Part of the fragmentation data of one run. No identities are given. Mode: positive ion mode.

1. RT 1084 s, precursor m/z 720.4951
139.0770:8 189.1599:33 203.1717:7 223.1852:7 253.1870:7 271.2058:6 271.2247:7 281.1860:10 283.2066:18 299.2007:39 300.1959:12 301.2110:36 301.2562:11 302.2105:8 317.2101:100 318.2154:26 319.2288:11 320.2339:8 331.1952:12 335.2208:22 336.2242:12 349.2271:18 350.2384:11 481.3343:6 667.4603:17 669.4366:12 702.4537:12 703.4093:6

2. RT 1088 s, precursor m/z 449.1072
95.0558:5 119.0741:7 125.0579:10 135.0421:100 136.0464:9 157.1051:5 159.1498:6 179.1445:5 189.1205:8 191.1415:5 203.1731:12 217.1628:5 221.1411:5

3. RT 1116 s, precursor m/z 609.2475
191.1900:45 203.1757:79 203.2206:55 219.1795:48 221.1840:49 231.1694:49 271.2138:52 317.2166:86 321.1731:100 322.1648:67 322.2376:55 327.1567:58 333.2345:55

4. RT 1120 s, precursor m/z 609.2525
189.1638:51 203.1557:54 221.1940:77 233.1263:55 285.1825:71 299.2032:60 317.2118:87 321.1605:100 321.2074:81 374.1638:54

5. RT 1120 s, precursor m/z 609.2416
121.0846:30 137.1353:32 161.1200:36 161.1465:30 191.1743:29 201.1552:37 219.1692:85 221.1848:57 245.1662:40 299.2027:100 317.2155:46 321.1636:45 355.1665:32 591.2545:40 595.3126:29

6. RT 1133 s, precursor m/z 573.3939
85.0605:8 121.0982:11 159.1145:31 175.1466:9 177.1597:12 189.1614:56 191.1798:9 193.1178:9 201.1584:17 209.1313:24 210.1394:9 219.1754:49 220.1788:13 223.1480:10 227.1804:10 237.1828:100 255.2010:15 265.1921:34 266.1992:10 281.1982:10 283.2050:64 284.2078:22 299.1928:8 301.2163:65 302.2153:9 302.2621:12 317.2138:8 555.3975:9

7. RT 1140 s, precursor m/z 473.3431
95.0850:9 109.1044:10 121.1031:5 149.1322:7 161.1396:7 171.1208:7 173.1261:9 201.1616:8 203.1839:7 205.1480:5 207.1419:6 215.1445:8 217.1576:100 218.1640:21 219.1738:12 221.1883:13 242.2211:6 245.1520:38 419.3261:24 420.3293:8 423.3247:6 435.3268:9 437.3353:20 437.4287:7 438.3427:12 453.3405:13 454.3043:5 455.3485:19

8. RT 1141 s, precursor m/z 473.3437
109.1049:5 119.0920:6 149.1286:6 191.1748:6 201.1601:7 203.1722:11 205.1602:7 207.1678:5 215.1804:5 217.1588:100 218.1702:18 219.1712:13 220.1801:6 221.1854:9 233.1940:6 235.1795:6 245.1566:25 246.1451:8 419.3323:27 420.3286:12 435.3217:9 436.3473:6 437.3348:13 438.3391:9 453.3293:8 454.3447:13 455.3426:23 456.3644:12

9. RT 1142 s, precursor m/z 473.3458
123.1187:7 147.1146:8 149.1304:8 161.0938:8 163.1075:9 175.1220:10 191.1625:7 199.1438:7 203.2024:7 215.1758:7 217.1575:100 218.1605:17 219.1755:12 231.1734:6 235.1636:7 245.1527:35 245.2044:11 419.3244:26 420.3295:9 435.3320:7 436.3178:10 436.3604:9 437.3474:31 438.3531:10 453.3353:33 454.3303:11 455.3482:26 456.3762:10

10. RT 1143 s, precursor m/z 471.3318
119.0851:7 149.1267:7 161.0966:9 175.1487:9 187.1062:6 201.1626:14 203.1809:6 205.1614:9 213.1629:10 215.1395:9 217.1591:100 218.1615:11 218.2202:6 219.1739:8 231.1817:11 235.1645:9 237.1874:6 245.1576:32 259.1682:10 417.3060:8 419.3252:26 435.3229:50 436.3326:12 437.3299:20 438.3444:8 453.3323:60 454.3453:25 455.3469:29

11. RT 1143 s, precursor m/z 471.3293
95.0839:5 119.0936:5 133.1062:5 147.1129:8 159.1181:5 175.1409:5 191.1371:9 201.1666:7 203.1861:5 205.1536:6 215.1415:10 217.1593:100 218.1614:10 219.1703:11 221.1848:6 231.1718:9 245.1488:19 259.1637:7 417.3127:5 419.3340:14 435.3225:47 436.3282:15 437.3351:20 438.3314:7 453.3333:74 454.3333:25 455.3419:18 456.3804:5

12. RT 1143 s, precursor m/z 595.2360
159.1282:82 179.1283:100 341.0991:87

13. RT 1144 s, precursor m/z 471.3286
105.0726:5 119.0886:6 133.0995:6 147.0767:10 149.1308:7 157.0990:6 173.1386:8 187.1412:6 189.1614:6 201.1594:7 203.1767:11 215.1730:6 217.1568:81 218.1597:12 219.1763:8 231.1761:13 233.1578:6 235.1740:13 245.1582:11 259.1681:10 417.3129:13 419.3284:16 435.3224:73 436.3344:18 437.3353:21 453.3305:100 454.3395:37 455.3450:17

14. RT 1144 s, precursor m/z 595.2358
219.1275:81 247.1608:88 249.1542:96 283.1953:96 289.2323:87 535.2199:100

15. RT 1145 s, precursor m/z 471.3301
95.0847:12 119.0834:9 121.1031:15 135.1246:7 147.0796:7 149.1318:21 159.1167:10 171.1134:7 175.1195:7 175.1465:10 189.1657:12 201.1619:14 215.1364:8 217.1558:92 219.1727:15 231.1768:22 235.1685:13 245.1523:26 407.3250:7 417.3164:10 419.3243:15 435.3230:78 436.3251:27 437.3373:20 438.3362:7 453.3317:100 454.3318:31 455.3449:21

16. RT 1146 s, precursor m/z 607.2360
119.0815:28 201.1816:49 205.1558:30 217.1629:29 219.1656:64 235.1558:27 237.1822:82 238.1838:27 251.1852:26 273.2149:26 281.1950:26 297.1954:28 299.1901:41 301.0533:26 317.2072:100 321.1701:40 333.1993:33 337.1760:29 547.2258:42 573.3962:30 579.2567:38

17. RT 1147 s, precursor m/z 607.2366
93.0663:29 157.1013:36 159.1111:23 163.1115:35 173.1344:25 176.1503:21 203.1789:22 207.1673:29 219.1687:36 236.1662:25 237.1837:41 238.1768:46 281.1794:24 291.2042:25 299.2001:100 317.2069:46 317.2476:39 333.2083:66 547.2095:34 579.2541:37

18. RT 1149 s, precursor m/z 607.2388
81.0858:57 146.1191:56 161.0907:45 161.1626:44 183.1142:48 217.1636:65 218.1657:42 219.1741:71 221.1650:46 235.1641:43 237.1741:99 281.1911:55 299.1958:56 301.3113:42 302.2613:44 307.1502:39 315.2071:39 317.2130:95 321.1672:47 333.1978:78 547.2258:92 548.2224:100 548.2681:90 553.4327:50 579.2388:44

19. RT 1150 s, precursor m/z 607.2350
133.1261:34 175.1414:33 189.1620:52 207.1142:37 219.1741:65 222.1887:37 273.1731:35 299.1896:93 299.2265:47 317.2054:77 319.2200:49 333.2017:53 349.2417:46 351.2142:50 547.2252:99 579.2484:100

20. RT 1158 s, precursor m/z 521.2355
81.0692:7 95.0560:8 95.0842:21 135.1187:7 189.1583:6 201.1605:12 203.1701:11 204.1812:9 205.1555:12 209.1449:6 215.1401:7 217.1602:6 219.1224:7 219.1689:8 221.1938:7 223.1598:7 233.1518:8 235.1394:6 235.1758:16 237.1741:6 251.1609:12 253.1748:6 283.2016:6 301.0702:100 302.0732:14 302.1148:11 315.0658:6

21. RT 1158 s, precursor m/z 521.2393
95.0885:6 123.1129:5 145.0976:8 191.2155:5 193.1123:6 201.1664:5 203.1858:6 207.1938:4 217.1654:6 219.1729:6 221.1882:9 233.1497:11 235.1701:8 235.2363:5 249.1481:5 251.1628:11 268.1702:5 271.2677:4 285.1469:5 301.0691:100 302.0728:13 385.2682:5 486.3423:5

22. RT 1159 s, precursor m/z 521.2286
81.0709:6 201.1635:12 203.1718:8 205.1364:17 217.1542:5 219.1759:12 223.1710:7 233.1561:11 235.1683:8 237.2225:6 247.1717:7 249.1435:10 251.1604:12 253.1688:6 265.2305:6 267.1533:10 269.1812:6 301.0684:100 302.0702:17 344.1507:5 410.1443:6

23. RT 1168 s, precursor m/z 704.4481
175.1501:7 187.1535:7 189.1566:10 201.1592:12 203.1389:19 209.1418:6 213.1355:6 219.1701:6 247.1590:7 257.1480:7 273.1817:7 275.1626:8 283.2050:7 287.1943:11 291.1914:6 297.1803:11 300.2090:6 305.2219:7 315.1957:23 319.2389:16 333.2035:100 334.2032:28 351.2150:88 352.2145:17 427.8905:6 431.2548:8 582.4189:6

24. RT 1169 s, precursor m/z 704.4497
109.0975:6 159.1116:7 175.1443:11 189.1701:14 201.1596:8 201.2018:6 202.1656:11 203.1448:10 239.1403:6 257.1537:6 269.1829:12 271.2582:7 273.1931:9 275.1599:11 283.2028:13 287.1972:6 291.2188:8 292.2268:6 297.1842:12 305.2098:7 315.1911:32 316.1996:10 319.2218:9 333.2071:79 334.2016:30 335.2130:7 351.2138:100 352.2215:24

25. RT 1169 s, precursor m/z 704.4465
139.0718:7 159.1096:8 175.1434:13 189.1630:5 191.1942:5 201.1669:7 202.1632:6 203.1423:6 217.1472:5 219.1772:5 265.2086:8 273.1375:5 273.1918:7 287.1935:14 289.1732:6 292.1980:4 293.1738:5 301.1988:7 305.2134:9 315.1884:26 316.1950:5 319.2269:5 333.2019:71 334.2018:16 351.2129:100 352.2168:13 654.9083:5 673.4243:5

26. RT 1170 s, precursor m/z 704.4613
137.1030:5 179.1599:5 201.1639:13 203.1396:6 204.1635:6 209.1216:9 219.1682:6 241.1606:6 257.1681:6 265.1785:8 265.2198:6 270.2387:7 283.2040:9 291.1909:10 293.1782:11 301.2047:11 315.1885:40 316.2163:5 318.2340:6 319.2167:14 333.2034:100 334.2047:31 335.2089:5 335.2701:6 351.2139:92 351.9877:7 352.2177:24 364.2650:6

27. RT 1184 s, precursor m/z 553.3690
109.1035:8 133.0974:6 139.0745:5 143.0860:5 157.0966:7 159.1143:18 161.1073:7 187.1461:11 189.1628:14 195.1291:7 203.1825:11 209.1290:9 217.1560:100 218.1655:12 219.1726:9 221.1761:10 223.1684:7 235.1633:15 253.2001:5 265.1909:23 266.2579:5 281.1878:5 283.2027:23 284.2086:7 301.2111:35 302.2063:8 313.1740:11 319.2122:9

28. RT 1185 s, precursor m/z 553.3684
123.0819:5 139.0770:9 145.0958:4 159.1262:7 161.0867:5 175.1863:4 189.1609:18 189.2008:6 201.1626:5 203.1785:7 209.1288:12 210.1450:4 217.1571:100 218.1624:21 219.1731:7 223.1440:4 225.1599:5 235.1657:12 237.1967:4 253.1840:5 265.1908:14 283.2017:28 284.2019:11 301.2133:23 302.2220:6 319.2303:4 517.4175:4 535.3685:4

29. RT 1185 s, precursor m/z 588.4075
139.0769:8 145.1007:6 159.1138:9 165.1898:5 177.1232:6 189.1629:24 190.1631:6 201.1624:9 207.1749:5 209.1263:12 217.1562:100 218.1565:16 219.1757:8 235.1686:9 237.1438:7 265.1945:12 266.1904:6 283.2083:14 284.2142:9 299.2004:10 299.2753:6 301.2136:21 302.2253:5 315.1988:5 319.2265:7 320.2277:6 536.3921:7 571.4387:5

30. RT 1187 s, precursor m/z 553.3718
107.0858:6 121.0982:4 135.1149:4 139.0743:4 145.1005:3 159.1147:7 161.0987:4 175.1411:4 187.1527:3 189.1630:16 190.1684:4 201.1635:3 203.1762:6 209.1270:9 211.1407:3 217.1574:100 218.1615:15 221.1787:4 223.1427:7 227.1738:5 235.1711:9 265.1927:14 266.1921:5 283.2014:23 284.2099:5 301.2125:28 302.2137:7 319.2203:5

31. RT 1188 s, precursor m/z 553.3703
95.0859:4 107.0862:5 139.0725:9 157.0877:4 159.1171:11 162.1111:4 175.1106:5 175.1433:4 189.1619:16 190.1621:6 203.1760:6 209.1341:14 217.1565:100 218.1592:21 221.1842:6 223.1457:4 223.1734:4 225.1668:5 227.1720:7 235.1663:5 235.2064:5 265.1929:16 283.2014:21 284.2057:7 301.2108:25 302.2209:5 319.2227:5 535.3638:9

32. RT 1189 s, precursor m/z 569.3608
95.0821:5 145.1026:5 149.1677:4 152.0981:4 161.0978:4 161.1329:4 161.1949:4 163.1456:5 175.1133:4 189.1640:5 203.1370:4 203.1698:6 205.1543:5 217.1567:100 218.1628:22 219.1730:11 225.1127:4 235.1642:4 269.2188:5 271.2057:6 281.1992:11 299.1970:39 300.2004:10 300.2426:4 301.1972:6 317.2103:25 318.2062:11 331.1778:5

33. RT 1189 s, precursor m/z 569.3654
83.0465:3 107.0831:4 121.1145:4 145.0940:3 161.1034:4 187.1380:3 199.1480:5 203.1823:3 205.1574:9 207.1643:3 217.1561:100 218.1590:21 219.1662:4 225.1284:4 235.1662:7 271.2018:9 281.1880:5 283.1989:4 289.2031:5 299.2012:41 300.2032:6 317.2080:33 318.2164:10 335.2210:4 424.7722:3 533.3655:3 535.3615:3 551.3726:3

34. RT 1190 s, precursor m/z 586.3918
175.1158:4 187.1464:7 189.1611:6 201.1602:7 203.1377:4 205.1630:4 217.1575:100 218.1601:18 219.1309:5 219.1741:5 221.1879:9 227.1729:4 249.1528:5 257.2102:5 271.1987:5 283.2080:5 289.2104:7 299.1954:27 300.2011:6 300.2649:4 301.2121:11 317.2104:39 318.2219:11 319.2229:4 335.2267:19 336.2263:4 522.5331:4 551.3508:4

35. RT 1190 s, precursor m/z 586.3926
95.0813:4 119.0814:4 121.1038:3 139.0702:3 149.1281:3 175.1177:4 189.1562:6 203.1751:5 205.1563:6 207.1767:3 209.1508:5 217.1577:100 218.1601:20 219.1651:4 235.1649:8 271.2047:4 281.1830:5 283.2008:5 289.2111:5 299.1979:30 300.2012:7 301.2092:6 315.1942:7 317.2097:44 318.2144:8 333.1997:3 335.2157:13 551.3423:4

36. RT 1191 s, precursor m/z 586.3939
95.0831:3 149.1281:4 161.0928:3 175.1042:2 189.1611:4 201.1622:2 217.1579:100 218.1602:19 219.1692:6 221.1869:3 227.1392:3 235.1669:4 237.1873:3 265.1974:3 271.2083:3 281.1904:4 283.2020:5 289.2146:5 299.1981:33 300.2050:3 301.2136:5 315.2068:3 317.2101:35 318.2137:8 331.2367:3 335.2241:9 351.2587:3 549.3231:2

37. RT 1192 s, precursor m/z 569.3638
95.0832:4 107.0835:3 149.1278:3 157.1010:5 161.0947:5 175.1160:4 175.1419:5 176.1131:3 189.1606:5 201.1636:3 205.1569:6 206.1637:4 217.1578:100 218.1619:19 219.1716:3 225.1203:3 225.1570:3 271.2034:9 281.1870:5 289.2120:9 299.1978:43 300.2112:10 315.0751:4 317.2092:43 318.2138:15 321.2047:3 335.2270:8 499.3371:3

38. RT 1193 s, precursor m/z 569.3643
105.0682:4 107.0817:7 119.0866:4 159.1175:5 161.0960:5 162.0981:4 175.1430:4 199.1483:4 205.1619:8 217.1579:100 218.1617:19 219.1723:5 221.1868:4 227.1358:4 235.1713:4 236.1862:5 245.1532:5 261.1943:5 271.2078:10 281.1942:8 289.2175:5 299.1972:39 300.2026:11 317.2085:40 318.2062:16 318.2528:5 335.2207:4 533.3709:6

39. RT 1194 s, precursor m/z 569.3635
119.0856:5 161.0981:6 161.1293:5 175.1158:7 189.1611:4 199.1454:4 203.1757:12 205.1557:7 217.1571:100 218.1629:14 219.1649:9 223.1383:6 235.1826:4 249.2002:4 257.1868:4 261.1784:5 271.2028:8 281.1894:6 289.2136:8 299.2018:29 300.2144:12 315.0844:4 315.1832:5 317.2091:22 318.2147:14 335.2097:6 551.3601:5 567.3309:4

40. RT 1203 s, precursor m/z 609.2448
105.0768:52 145.0931:65 199.1685:58 203.1908:56 221.1858:64 245.1077:55 291.2138:67 306.1864:64 315.2215:54 532.2088:80 591.2224:52 607.2554:100

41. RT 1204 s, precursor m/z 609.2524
115.0748:49 131.0988:37 177.1223:43 215.1626:45 281.1915:43 281.3349:37 299.2103:37 306.2715:37 352.2026:46 391.2543:42 554.4694:38 572.3774:37 577.2385:56 578.2787:37 591.2508:100 591.3483:37 607.2362:49 607.2999:69

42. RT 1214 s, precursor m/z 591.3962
159.1214:6 163.1183:5 189.1644:4 191.1884:6 203.1772:6 203.2103:6 204.1380:5 219.1708:11 220.1772:4 221.1868:13 222.1898:6 237.1754:14 275.2559:5 283.2123:9 299.1971:12 303.1959:4 305.1594:5 305.3380:5 317.2106:9 335.2158:5 411.3595:100 412.3658:41 413.3581:6 429.3567:6 430.3709:5 539.6149:6 575.4543:4 591.3986:7

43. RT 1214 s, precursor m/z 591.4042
85.0300:5 119.0823:4 135.1145:4 202.1555:6 203.1774:19 204.1756:5 219.1726:9 221.1877:5 237.1866:7 283.2092:4 299.1938:9 300.2004:4 305.1712:5 317.2175:12 318.2168:5 320.7232:4 336.2225:8 364.2063:4 411.3592:100 411.5040:4 412.3627:26 413.3651:10 415.7241:4 429.3676:7 469.5621:4 539.3766:4 555.3919:4 555.4664:4

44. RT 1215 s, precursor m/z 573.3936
95.0914:8 109.0968:7 121.1013:8 133.0987:9 141.1105:7 161.1355:9 201.1623:7 203.1770:68 204.1856:15 205.1569:18 219.1712:19 220.1777:8 221.1886:39 222.1961:14 225.1406:7 227.1440:8 253.1845:8 271.2020:18 281.1826:13 283.2049:11 289.2270:8 299.1956:87 300.2000:33 301.2060:7 315.1873:7 317.2088:100 318.2150:18 335.2256:24

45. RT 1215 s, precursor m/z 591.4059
85.0249:3 157.0978:4 201.1609:4 203.1807:14 205.1595:4 219.1642:7 221.1957:4 223.1939:5 261.2462:3 275.1637:4 281.1901:3 284.2291:3 299.1951:13 299.2398:5 300.2210:7 301.2028:5 317.2188:8 319.2198:3 321.1715:3 335.2150:13 411.3567:100 412.3666:37 413.3750:6 429.3669:7 429.4297:4 503.3878:4 539.3604:3 555.3942:8

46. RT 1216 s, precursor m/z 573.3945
95.0862:12 109.1010:9 113.0569:4 119.0869:5 133.1040:8 147.1145:7 161.1289:12 171.1127:4 175.1176:5 203.1804:60 204.1896:10 205.1554:15 219.1707:5 221.1886:51 225.1187:7 241.1571:8 271.2021:14 281.1876:12 283.2035:5 289.2145:8 299.1981:100 300.2026:18 317.2086:99 318.2147:26 319.2066:9 335.2136:23 336.2230:11 555.4056:8

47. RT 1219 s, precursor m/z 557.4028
81.0685:15 95.0868:27 107.0840:16 109.1017:15 119.0870:12 121.1026:13 139.0772:12 147.1177:18 159.1160:24 189.1654:48 203.1783:100 204.1818:19 209.1299:16 219.1917:10 221.1872:80 222.1891:13 223.1422:11 263.1736:11 265.1902:30 281.1927:14 283.2043:54 284.2069:16 299.1987:25 300.2012:18 301.2137:71 302.2178:18 319.2241:33 521.4108:9

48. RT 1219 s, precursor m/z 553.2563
95.0835:8 147.1245:4 157.1038:7 161.0884:4 177.1089:5 177.1575:5 187.1522:8 189.1615:4 203.1816:10 219.1702:7 221.1858:10 247.0946:4 253.1882:8 263.1768:4 265.1916:6 271.2063:8 281.1860:6 283.1940:4 299.1961:25 300.2327:4 301.2007:5 315.0855:100 316.0853:21 317.0830:5 317.2103:16 318.1926:4 335.2305:5 551.3078:4

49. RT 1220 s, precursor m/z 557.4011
81.0691:23 95.0842:36 97.0985:13 105.0739:14 109.1046:18 119.0833:18 133.1005:14 139.0769:17 147.1167:19 159.1140:30 189.1650:58 203.1787:98 204.1835:10 209.1333:20 221.1911:100 222.1974:17 265.1896:30 283.2059:53 284.2057:15 299.2031:18 301.2147:65 302.2157:19 302.2678:10 317.2064:12 318.2014:10 319.2245:40 539.4066:11 540.4125:10

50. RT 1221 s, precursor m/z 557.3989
95.0852:27 107.0952:18 109.1017:16 119.0847:12 123.1167:12 147.1151:17 157.0954:12 159.1181:20 161.1329:12 163.1562:13 189.1631:41 203.1776:98 209.1285:18 221.1911:100 222.1908:14 223.1462:16 225.1590:16 227.1748:11 265.1964:26 281.1908:15 283.2061:42 284.2039:11 299.1987:17 301.2136:69 302.2173:14 319.2282:22 539.3831:16 539.4155:15

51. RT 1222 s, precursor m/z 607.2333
135.0784:86 175.1514:71 271.1955:78 315.1897:85 333.1839:85 364.2351:72 464.7151:100 547.2186:87

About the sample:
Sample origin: Eremophila spectabilis
MS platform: micrOTOF-Q II
Preparation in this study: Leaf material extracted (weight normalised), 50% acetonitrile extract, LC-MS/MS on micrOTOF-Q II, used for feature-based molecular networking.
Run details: phylogenetic clade: h12; setting: eremean; material: leaf extract
Dataset: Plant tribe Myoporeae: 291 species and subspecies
